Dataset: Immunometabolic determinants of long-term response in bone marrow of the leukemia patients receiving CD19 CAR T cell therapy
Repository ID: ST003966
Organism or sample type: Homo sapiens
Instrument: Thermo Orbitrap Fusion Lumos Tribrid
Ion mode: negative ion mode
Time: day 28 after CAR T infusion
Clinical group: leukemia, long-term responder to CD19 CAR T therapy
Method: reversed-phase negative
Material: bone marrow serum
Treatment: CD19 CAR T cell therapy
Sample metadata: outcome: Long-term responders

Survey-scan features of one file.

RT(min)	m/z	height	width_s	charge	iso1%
12.13	472.9869	2.5e5	6	-	-
12.13	484.0120	2.3e5	5	-	-
12.14	617.4767	1.3e6	12	-	-
12.15	322.9771	2.8e5	15	-	-
12.17	375.0261	2.6e5	10	-	-
12.17	625.0500	2.4e5	6	-	-
12.18	631.0413	2.4e5	8	-	-
12.20	574.4561	3.2e5	5	-	-
12.20	464.9808	2.0e5	4	-	-
12.21	462.9842	2.6e5	10	-	-
12.22	159.0663	2.2e5	4	-	-
12.23	577.4834	6.3e5	61	-	-
12.24	521.0436	2.5e5	9	-	-
12.25	575.0352	3.3e5	9	-	-
12.25	671.0357	3.0e5	8	-	-
12.25	655.0240	2.9e5	8	-	-
12.25	503.0341	2.5e5	5	-	-
12.25	334.9770	2.4e5	5	-	-
12.26	393.1953	6.0e5	15	-	-
12.26	529.4264	4.4e5	11	-	-
12.26	310.8387	3.9e5	9	-	-
12.26	623.0170	3.7e5	6	-	-
12.26	234.9835	2.4e5	5	-	-
12.27	449.0434	2.9e5	25	-	-
12.27	503.4108	2.8e5	9	-	-
12.27	463.0399	2.8e5	5	-	-
12.29	472.9869	2.5e5	4	-	-
12.30	277.1443	1.1e6	8	-	-
12.30	411.3848	1.0e6	4	-	-
12.30	342.9827	8.8e5	32	-	-
12.30	549.4526	5.2e5	25	-	-
12.30	221.0040	3.5e5	18	-	-
12.30	438.9836	3.0e5	12	-	-
12.30	185.0031	2.9e5	10	-	-
12.30	428.9807	2.6e5	11	-	-
12.30	401.0420	2.2e5	6	-	-
12.31	233.0042	3.5e5	53	-	-
12.31	423.0267	2.5e5	18	-	-
12.32	312.8364	3.0e5	11	-	-
12.33	677.0268	3.2e5	7	-	-
12.33	573.0380	2.6e5	16	-	-
12.34	597.4505	3.1e5	8	-	-
12.34	545.0433	2.8e5	3	-	-
12.37	675.0461	3.3e5	6	-	-
12.38	591.3908	8.9e5	6	1	28
12.38	474.0082	2.8e5	4	-	-
12.38	562.9958	2.7e5	13	-	-
12.38	277.0100	2.4e5	3	-	-
12.39	599.0156	3.4e5	15	-	-
12.40	569.0049	2.4e5	5	-	-
12.41	176.9979	1.0e6	109	-	-
12.41	118.9269	2.7e5	9	-	-
12.42	595.0023	2.4e5	4	-	-
12.45	286.9761	7.3e5	9	-	-
12.45	579.0089	3.6e5	22	-	-
12.45	185.0031	2.9e5	4	-	-
12.46	310.9773	5.9e5	6	-	-
12.46	655.0239	3.4e5	8	-	-
12.46	679.0212	3.4e5	10	-	-
12.46	709.0327	3.0e5	7	-	-
12.46	575.0356	2.9e5	5	-	-
12.47	128.9285	2.5e5	4	-	-
12.48	441.0362	3.3e5	7	-	-
12.48	597.0557	3.0e5	6	-	-
12.48	417.0360	2.9e5	4	-	-
12.48	296.9800	2.7e5	5	-	-
12.48	131.0350	2.6e5	9	-	-
12.49	372.9741	3.7e5	26	-	-
12.49	308.9790	3.1e5	9	-	-
12.54	575.0538	3.4e5	11	-	-
12.54	553.0319	2.8e5	17	-	-
12.55	404.9807	5.9e5	73	-	-
12.55	465.4312	3.6e5	2	-	-
12.55	587.0361	3.3e5	5	-	-
12.55	185.0030	2.8e5	5	-	-
12.56	581.5262	4.2e5	7	-	-
12.56	142.9290	3.1e5	7	-	-
12.57	579.4396	9.3e5	4	-	-
12.57	455.0336	3.6e5	15	-	-
12.57	515.0336	3.5e5	3	-	-
12.57	474.0081	3.2e5	5	-	-
12.57	331.0204	3.1e5	7	-	-
12.58	356.9792	4.2e5	66	-	-
12.58	579.4992	4.1e5	21	-	-
12.58	421.0294	3.3e5	56	-	-
12.58	380.9799	3.2e5	5	-	-
12.58	516.0182	2.8e5	5	-	-
12.60	360.9917	7.5e5	111	-	-
12.60	407.0139	7.5e5	83	-	-
12.60	164.9969	3.5e5	58	-	-
12.60	223.0199	3.3e5	5	-	-
12.61	485.0245	1.2e6	63	-	-
12.61	380.9979	1.2e6	109	-	-
12.61	384.9927	1.1e6	110	-	-
12.61	415.0023	1.1e6	125	-	-
12.61	396.9924	8.9e5	111	-	-
12.61	348.9916	8.8e5	111	-	-
12.61	352.9861	7.6e5	109	-	-
12.61	364.9854	6.2e5	58	-	-
12.61	304.9851	5.4e5	126	-	-
12.61	741.0388	4.4e5	7	-	-
12.61	294.9825	4.3e5	72	-	-
12.61	727.0231	4.0e5	4	-	-
12.61	641.0462	3.9e5	7	-	-
12.61	306.9825	3.9e5	63	-	-
12.61	319.0193	3.4e5	4	-	-
12.62	416.9995	1.4e6	111	-	-
12.62	447.0088	1.1e6	111	-	-
12.62	428.9994	1.0e6	111	-	-
12.62	437.0050	9.3e5	78	-	-
12.62	446.9903	8.9e5	35	-	-
12.62	404.9986	8.4e5	52	-	-
12.62	549.0379	7.4e5	29	-	-
12.62	344.9801	5.4e5	36	-	-
12.62	204.9893	5.3e5	68	-	-
12.62	625.0504	4.7e5	23	-	-
12.62	523.0402	4.3e5	23	-	-
12.62	425.2010	4.3e5	3	-	-
12.62	200.9980	3.9e5	69	-	-
12.62	597.0558	3.9e5	12	-	-
12.62	587.0365	3.8e5	4	-	-
12.62	653.0454	3.7e5	4	-	-
12.62	571.0413	3.7e5	33	-	-
12.62	547.0589	3.5e5	5	-	-
12.62	311.0136	3.2e5	4	-	-
12.62	263.0123	3.1e5	11	-	-
12.63	386.9894	1.4e6	131	-	-
12.63	525.0186	1.1e6	33	-	-
12.63	363.0067	1.1e6	131	-	-
12.63	382.9953	1.0e6	111	-	-
12.63	517.0309	9.5e5	55	-	-
12.63	350.9889	9.3e5	111	-	-
12.63	493.0309	6.9e5	29	-	-
12.63	621.0386	5.2e5	17	-	-
12.63	553.0321	4.4e5	3	-	-
12.63	265.0103	4.2e5	61	-	-
12.63	596.4989	4.1e5	4	-	-
12.63	538.0210	3.9e5	10	-	-
12.64	413.0051	1.2e6	111	-	-
12.64	583.0399	9.7e5	32	-	-
12.64	671.0357	4.9e5	16	-	-
12.64	128.9968	4.4e5	63	-	-
12.65	226.9947	1.0e6	111	-	-
12.65	392.9982	8.8e5	65	-	-
12.65	212.9976	3.7e5	17	-	-
12.65	258.9815	3.5e5	13	-	-
12.66	493.0121	1.3e6	45	-	-
12.66	436.9868	1.2e6	44	-	-
12.66	478.9964	1.1e6	26	-	-
12.66	464.9993	1.1e6	45	-	-
12.66	372.9912	9.7e5	71	-	-
12.66	398.9894	8.6e5	35	-	-
12.66	298.1565	8.4e5	13	-	-
12.66	400.9866	7.8e5	48	-	-
12.66	410.9898	7.7e5	33	-	-
12.66	593.0446	6.8e5	25	-	-
12.66	647.0513	5.7e5	14	-	-
12.66	414.9839	5.7e5	26	-	-
12.66	162.9988	4.8e5	50	-	-
12.67	362.9887	7.1e5	33	-	-
12.67	506.0145	3.5e5	17	-	-
12.67	443.0335	3.2e5	17	-	-
12.68	457.0117	8.8e5	111	-	-
12.68	416.9809	5.4e5	30	-	-
12.68	703.0404	4.2e5	8	-	-
12.68	531.0468	4.1e5	14	-	-
12.69	434.9902	1.3e6	31	-	-
12.69	480.9929	1.0e6	30	-	-
12.69	402.9841	8.6e5	31	-	-
12.69	494.9905	6.9e5	26	-	-
12.69	134.8946	6.5e5	12	-	-
12.69	394.9770	6.1e5	20	-	-
12.69	146.9875	6.1e5	79	-	-
12.69	330.9821	5.1e5	60	-	-
12.69	428.9807	4.2e5	17	-	-
12.69	598.0221	2.9e5	4	-	-
12.70	511.0027	1.3e6	30	-	-
12.70	463.0024	1.3e6	64	-	-
12.70	144.9918	1.2e6	79	-	-
12.70	445.0117	1.2e6	131	-	-
12.70	425.0052	9.7e5	45	-	-
12.70	541.0132	9.5e5	25	-	-
12.70	643.0408	9.4e5	25	-	-
12.70	276.9914	9.3e5	78	-	-
12.70	426.9835	8.8e5	26	-	-
12.70	489.0182	8.3e5	41	-	-
12.70	340.9848	7.3e5	77	-	-
12.70	615.0459	7.1e5	25	-	-
12.70	397.1667	6.7e5	5	-	-
12.70	536.9998	4.9e5	17	-	-
12.70	705.0216	4.7e5	17	-	-
12.70	464.9807	4.6e5	29	-	-
12.70	242.9876	4.5e5	77	-	-
12.70	574.9964	3.7e5	17	-	-
12.70	270.9815	3.6e5	7	-	-
12.70	575.0355	3.5e5	6	-	-
12.70	579.4400	3.5e5	4	-	-
12.70	723.0482	3.5e5	7	-	-
12.70	224.9961	3.3e5	5	-	-
12.70	534.0090	3.2e5	4	-	-
12.71	476.9998	9.6e5	35	-	-
12.71	596.4984	5.2e5	3	-	-
12.71	520.9865	3.3e5	5	-	-
12.71	253.0103	3.0e5	5	-	-
12.72	366.9828	5.7e5	43	-	-
12.72	370.9779	4.8e5	26	-	-
12.72	641.0074	4.7e5	7	-	-
12.73	653.0441	4.5e5	4	-	-
12.74	231.9317	6.2e5	26	-	-
12.74	621.0196	4.3e5	5	-	-
12.74	229.0095	4.2e5	8	-	-
12.75	613.0341	3.2e5	4	-	-
12.76	693.0368	9.1e5	21	-	-
12.76	316.9855	6.3e5	78	-	-
12.76	353.0240	5.0e5	14	-	-
12.76	265.0103	4.0e5	14	-	-
12.76	515.0339	3.6e5	5	-	-
12.77	398.9369	9.0e5	4	-	-
12.77	681.0385	5.0e5	13	-	-
12.77	579.4996	4.8e5	4	-	-
12.77	525.0373	4.2e5	22	-	-
12.79	309.1743	7.2e5	8	-	-
12.79	299.0138	3.5e5	5	-	-
12.80	469.0115	8.5e5	65	-	-
12.80	559.0215	8.4e5	35	-	-
12.80	589.0323	7.2e5	30	-	-
12.80	691.0433	6.9e5	13	-	-
12.80	593.0261	6.3e5	10	-	-
12.80	228.9902	5.8e5	95	-	-
12.80	233.0042	5.0e5	21	-	-
12.80	399.0264	4.8e5	9	-	-
12.80	210.9996	4.6e5	78	-	-
12.80	573.0383	4.1e5	25	-	-
12.81	641.0257	5.9e5	9	-	-
12.81	579.4398	5.4e5	8	-	-
12.81	631.0417	5.3e5	22	-	-
12.81	114.9340	5.2e5	20	-	-
12.81	637.0348	4.1e5	5	-	-
12.81	164.9968	4.1e5	8	-	-
12.81	116.9957	4.1e5	14	-	-
12.81	513.0367	3.5e5	7	-	-
12.83	517.0117	1.1e6	33	-	-
12.83	482.9900	8.3e5	30	-	-
12.83	699.0297	6.8e5	20	-	-
12.83	623.0167	6.7e5	23	-	-
12.83	707.0506	4.6e5	5	-	-
12.84	545.0055	1.1e6	29	-	-
12.84	477.0178	1.1e6	44	-	-
12.84	420.9928	8.9e5	58	-	-
12.84	677.0272	8.2e5	21	-	-
12.84	591.0289	6.2e5	26	-	-
12.84	529.2842	5.4e5	4	-	-
12.85	452.9989	1.1e6	51	-	-
12.85	611.0346	1.1e6	31	-	-
12.85	549.0183	9.6e5	30	-	-
12.85	466.9775	4.2e5	3	-	-
12.85	128.9968	4.0e5	7	-	-
12.86	675.0098	6.4e5	14	-	-
12.86	556.9871	5.0e5	8	-	-
12.86	581.0448	4.6e5	32	-	-
12.87	395.1899	8.7e5	5	-	-
12.87	675.0463	7.6e5	22	-	-
12.87	450.9839	5.7e5	25	-	-
12.87	311.0138	4.8e5	7	-	-
12.88	550.9963	1.4e6	23	-	-
12.88	512.9991	1.4e6	25	-	-
12.88	538.9968	1.1e6	25	-	-
12.88	649.0323	1.1e6	12	-	-
12.88	529.0121	1.0e6	39	-	-
12.88	424.9871	9.0e5	31	-	-
12.88	667.0232	8.6e5	16	-	-
12.88	689.0262	8.5e5	20	-	-
12.88	506.9902	8.1e5	25	-	-
12.88	547.0027	7.8e5	26	-	-
12.88	452.9811	6.8e5	23	-	-
12.88	392.9804	6.5e5	26	-	-
12.88	653.0074	6.4e5	18	-	-
12.88	721.0323	6.3e5	13	-	-
12.88	388.9859	6.2e5	74	-	-
12.88	673.0149	5.9e5	25	-	-
12.88	256.9853	5.9e5	112	-	-
12.88	438.9834	5.4e5	30	-	-
12.88	553.0319	5.4e5	8	-	-
12.89	456.9933	1.3e6	31	-	-
12.89	458.9898	1.3e6	31	-	-
12.89	545.0254	1.3e6	31	-	-
12.89	527.0150	1.2e6	43	-	-
12.89	567.0283	1.2e6	25	-	-
12.89	461.0060	1.1e6	124	-	-
12.89	130.9925	1.1e6	51	-	-
12.89	637.0117	1.1e6	10	-	-
12.89	485.0052	1.1e6	47	-	-
12.89	535.0023	1.1e6	22	-	-
12.89	479.0151	1.0e6	48	-	-
12.89	557.0252	1.0e6	30	-	-
12.89	577.0322	1.0e6	29	-	-
12.89	511.0213	9.3e5	26	-	-
12.89	454.9959	9.2e5	30	-	-
12.89	442.9961	9.1e5	30	-	-
12.89	539.0159	8.9e5	23	-	-
12.89	487.0023	8.7e5	26	-	-
12.89	508.9865	7.8e5	18	-	-
12.89	609.0190	7.3e5	16	-	-
12.89	663.0110	6.9e5	16	-	-
12.89	701.0231	6.9e5	5	-	-
12.89	244.9852	6.8e5	44	-	-
12.89	180.9895	5.9e5	56	-	-
12.89	695.0175	5.8e5	23	-	-
12.89	566.9900	5.8e5	14	-	-
12.89	725.0413	5.7e5	17	-	-
12.89	474.9840	5.6e5	29	-	-
12.89	621.0391	5.6e5	9	-	-
12.89	378.9828	5.5e5	33	-	-
12.89	743.0330	5.3e5	10	-	-
12.89	552.9929	5.2e5	9	-	-
12.89	542.9903	5.2e5	23	-	-
12.89	697.0458	5.1e5	16	-	-
12.89	576.9934	5.0e5	16	-	-
12.89	719.0392	5.0e5	17	-	-
12.89	578.9901	4.5e5	8	-	-
12.89	738.5088	4.1e5	11	-	-
12.89	544.9873	4.1e5	5	-	-
12.90	543.0094	1.4e6	29	-	-
12.90	571.0031	1.4e6	10	-	-
12.90	605.0058	1.4e6	9	-	-
12.90	645.0208	1.2e6	8	-	-
12.90	633.0366	1.2e6	21	-	-
12.90	603.0099	1.2e6	10	-	-
12.90	661.0308	1.2e6	22	-	-
12.90	430.9959	1.2e6	52	-	-
12.90	432.9929	1.2e6	44	-	-
12.90	617.0258	1.1e6	24	-	-
12.90	507.0088	1.1e6	26	-	-
12.90	572.9991	1.1e6	11	-	-
12.90	575.0158	1.1e6	25	-	-
12.90	627.0299	1.1e6	22	-	-
12.90	540.9931	1.1e6	21	-	-
12.90	635.0166	1.0e6	11	-	-
12.90	526.9970	1.0e6	22	-	-
12.90	561.0188	9.9e5	16	-	-
12.90	711.0272	9.9e5	11	-	-
12.90	502.9958	9.6e5	25	-	-
12.90	557.0063	9.6e5	11	-	-
12.90	607.0229	9.6e5	22	-	-
12.90	218.9884	9.3e5	39	-	-
12.90	528.9935	9.3e5	25	-	-
12.90	524.9997	9.0e5	22	-	-
12.90	475.0023	9.0e5	45	-	-
12.90	591.0102	8.9e5	23	-	-
12.90	703.0429	8.9e5	3	-	-
12.90	639.0293	8.8e5	26	-	-
12.90	631.0037	8.7e5	11	-	-
12.90	665.0420	8.6e5	21	-	-
12.90	486.9836	8.5e5	25	-	-
12.90	599.0355	8.5e5	27	-	-
12.90	687.0323	8.3e5	11	-	-
12.90	250.9948	8.2e5	31	-	-
12.90	492.9933	8.2e5	25	-	-
12.90	669.0177	8.1e5	10	-	-
12.90	444.9935	8.0e5	51	-	-
12.90	519.0088	7.9e5	26	-	-
12.90	496.9873	7.8e5	25	-	-
12.90	448.9868	7.8e5	31	-	-
12.90	476.9805	7.6e5	7	-	-
12.90	659.0370	7.3e5	23	-	-
12.90	671.0362	7.2e5	14	-	-
12.90	581.0254	7.1e5	25	-	-
12.90	551.0157	7.0e5	19	-	-
12.90	536.9998	7.0e5	10	-	-
12.90	595.0024	6.9e5	22	-	-
12.90	543.0284	6.8e5	30	-	-
12.90	521.0248	6.8e5	30	-	-
12.90	707.0154	6.6e5	6	-	-
12.90	498.9836	6.4e5	29	-	-
12.90	769.0341	6.4e5	6	-	-
12.90	599.0158	6.4e5	26	-	-
12.90	605.0271	6.3e5	22	-	-
12.90	589.0130	6.3e5	25	-	-
12.90	412.9869	6.1e5	36	-	-
12.90	564.9928	6.1e5	4	-	-
12.90	705.0221	6.0e5	6	-	-
12.90	641.0077	6.0e5	6	-	-
12.90	257.0047	5.9e5	36	-	-
12.90	610.9969	5.8e5	11	-	-
12.90	483.0275	5.7e5	4	-	-
12.90	569.0053	5.6e5	8	-	-
12.90	454.9775	5.5e5	28	-	-
12.90	588.9937	5.4e5	13	-	-
12.90	533.0246	5.2e5	36	-	-
12.90	390.9826	5.1e5	35	-	-
12.90	681.0389	5.1e5	5	-	-
12.90	575.0353	5.1e5	7	-	-
12.90	534.9842	5.0e5	10	-	-
12.90	759.0313	5.0e5	10	-	-
12.90	627.0079	5.0e5	16	-	-
12.90	477.0378	4.7e5	5	-	-
12.90	254.9872	4.7e5	9	-	-
12.90	729.0160	4.6e5	5	-	-
12.90	625.0513	3.9e5	5	-	-
12.90	722.5138	3.7e5	5	2	139
